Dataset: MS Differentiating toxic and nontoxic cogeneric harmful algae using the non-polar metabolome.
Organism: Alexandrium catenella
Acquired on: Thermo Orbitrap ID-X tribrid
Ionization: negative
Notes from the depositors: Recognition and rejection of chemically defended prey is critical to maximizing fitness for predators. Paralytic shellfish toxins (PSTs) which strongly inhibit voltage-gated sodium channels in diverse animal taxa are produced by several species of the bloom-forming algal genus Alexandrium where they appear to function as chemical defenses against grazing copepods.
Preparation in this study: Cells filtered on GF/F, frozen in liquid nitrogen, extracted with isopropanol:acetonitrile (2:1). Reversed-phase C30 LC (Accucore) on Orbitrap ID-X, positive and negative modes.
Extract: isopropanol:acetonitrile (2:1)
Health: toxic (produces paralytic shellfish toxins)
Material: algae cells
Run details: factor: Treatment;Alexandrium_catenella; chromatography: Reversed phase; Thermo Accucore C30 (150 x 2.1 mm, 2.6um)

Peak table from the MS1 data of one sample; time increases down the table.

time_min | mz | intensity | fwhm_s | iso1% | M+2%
6.83 | 1193.750 | 4.0e5 | 4 | 79 | 32
6.83 | 523.511 | 9.6e4 | 23 | - | -
6.83 | 449.007 | 8.6e4 | 9 | - | -
6.84 | 684.547 | 4.5e5 | 3 | - | -
6.84 | 1013.731 | 3.3e5 | 16 | 71 | 22
6.84 | 947.720 | 2.6e5 | 3 | 72 | -
6.84 | 921.704 | 2.2e5 | 3 | 41 | -
6.84 | 1157.752 | 1.9e5 | 3 | 75 | -
6.84 | 977.709 | 1.9e5 | 7 | 68 | -
6.84 | 991.746 | 1.9e5 | 4 | 64 | -
6.84 | 1012.574 | 1.6e5 | 7 | - | -
6.84 | 1625.102 | 1.4e5 | 4 | 99 | -
6.84 | 1003.725 | 1.4e5 | 4 | 86 | -
6.84 | 1372.910 | 1.3e5 | 3 | 91 | -
6.84 | 963.671 | 1.3e5 | 4 | - | -
6.84 | 509.495 | 1.3e5 | 11 | - | -
6.84 | 815.576 | 1.2e5 | 3 | 78 | -
6.84 | 481.463 | 1.1e5 | 12 | - | -
6.84 | 1234.858 | 1.1e5 | 5 | 78 | 90
6.84 | 683.032 | 9.5e4 | 11 | - | -
6.84 | 537.526 | 8.8e4 | 5 | - | -
6.84 | 1219.766 | 8.6e4 | 2 | 92 | -
6.84 | 803.677 | 8.6e4 | 3 | - | -
6.84 | 595.022 | 8.4e4 | 33 | - | -
6.85 | 989.686 | 2.3e5 | 3 | 59 | -
6.85 | 1020.608 | 2.2e5 | 3 | 84 | -
6.85 | 805.657 | 1.6e5 | 3 | 61 | -
6.85 | 999.751 | 1.3e5 | 3 | 79 | -
6.85 | 717.713 | 1.1e5 | 3 | - | -
6.85 | 1023.749 | 9.6e4 | 12 | 46 | -
6.85 | 1093.718 | 9.3e4 | 3 | 87 | -
6.85 | 641.536 | 8.8e4 | 3 | - | -
6.85 | 1072.824 | 8.5e4 | 4 | - | -
6.86 | 293.176 | 4.1e5 | 23 | 22 | -
6.86 | 607.578 | 3.8e5 | 3 | 42 | -
6.86 | 1220.893 | 2.1e5 | 3 | 67 | 32
6.86 | 1119.734 | 1.3e5 | 3 | 108 | -
6.86 | 1183.768 | 1.2e5 | 3 | 57 | -
6.86 | 765.625 | 1.0e5 | 3 | - | -
6.86 | 1583.100 | 9.9e4 | 2 | - | -
6.87 | 1177.794 | 4.9e5 | 3 | 76 | 34
6.87 | 1617.405 | 3.4e5 | 3 | 158 | -
6.87 | 231.932 | 2.3e5 | 6 | - | -
6.87 | 917.652 | 1.8e5 | 4 | 68 | -
6.87 | 1171.733 | 1.7e5 | 3 | 45 | -
6.87 | 1191.783 | 1.4e5 | 4 | 85 | -
6.87 | 882.704 | 8.9e4 | 3 | - | -
6.88 | 1222.858 | 2.6e5 | 4 | 72 | 24
6.88 | 1129.779 | 2.6e5 | 7 | 23 | 28
6.88 | 1129.760 | 2.2e5 | 4 | 94 | 33
6.89 | 1006.757 | 1.7e5 | 4 | 74 | -
6.89 | 931.668 | 1.2e5 | 6 | 54 | -
6.89 | 844.595 | 9.5e4 | 8 | - | -
6.90 | 1106.789 | 1.6e5 | 3 | 75 | -
6.91 | 1003.713 | 3.7e5 | 4 | 60 | 25
6.91 | 1077.762 | 3.5e5 | 6 | 81 | -
6.91 | 979.725 | 1.3e5 | 14 | - | -
6.91 | 754.657 | 1.0e5 | 4 | 50 | -
6.92 | 1278.845 | 1.3e5 | 2 | 49 | -
6.92 | 796.629 | 1.3e5 | 3 | - | -
6.92 | 853.693 | 1.1e5 | 4 | - | -
6.92 | 1059.820 | 8.7e4 | 2 | - | -
6.93 | 728.641 | 5.0e5 | 3 | 41 | -
6.93 | 1691.424 | 2.0e5 | 3 | 158 | -
6.93 | 405.071 | 1.6e5 | 9 | - | -
6.93 | 1073.836 | 1.2e5 | 2 | 47 | -
6.93 | 1031.745 | 1.1e5 | 3 | 67 | -
6.93 | 1051.804 | 9.9e4 | 2 | 61 | -
6.93 | 854.696 | 9.6e4 | 4 | - | -
6.93 | 159.975 | 9.0e4 | 3 | - | -
6.93 | 915.730 | 8.6e4 | 3 | 64 | -
6.94 | 1304.861 | 2.1e5 | 3 | 77 | -
6.94 | 1435.853 | 1.5e5 | 4 | 94 | 51
6.95 | 927.694 | 3.9e5 | 6 | 61 | 21
6.95 | 1563.993 | 9.6e4 | 8 | 121 | -
6.95 | 943.681 | 8.8e4 | 7 | 77 | -
6.97 | 323.013 | 1.3e5 | 13 | - | -
6.97 | 495.479 | 1.3e5 | 7 | - | -
6.98 | 884.720 | 1.9e5 | 4 | 49 | -
6.99 | 1262.940 | 4.7e5 | 3 | 82 | 36
6.99 | 248.961 | 1.9e5 | 6 | - | -
6.99 | 593.082 | 1.2e5 | 7 | - | -
7.00 | 767.599 | 1.8e5 | 3 | 72 | -
7.00 | 1135.768 | 1.4e5 | 3 | 92 | -
7.00 | 1003.746 | 1.0e5 | 4 | 74 | -
7.00 | 1087.852 | 1.0e5 | 4 | 82 | -
7.00 | 1431.949 | 9.3e4 | 3 | 118 | -
7.01 | 1537.901 | 1.7e5 | 3 | 97 | 54
7.01 | 889.714 | 1.3e5 | 3 | 27 | -
7.01 | 479.091 | 1.3e5 | 13 | - | -
7.01 | 1029.762 | 9.5e4 | 3 | 92 | -
7.01 | 980.728 | 8.4e4 | 14 | - | -
7.02 | 1765.445 | 2.0e5 | 3 | 125 | -
7.02 | 944.736 | 9.4e4 | 3 | 59 | -
7.03 | 919.668 | 2.8e5 | 3 | 48 | 24
7.03 | 967.746 | 2.6e5 | 3 | 68 | -
7.03 | 665.620 | 1.5e5 | 3 | 39 | -
7.03 | 1121.750 | 1.3e5 | 4 | 78 | -
7.03 | 981.741 | 2.3e5 | 4 | - | -
7.03 | 748.403 | 2.2e5 | 3 | 38 | -
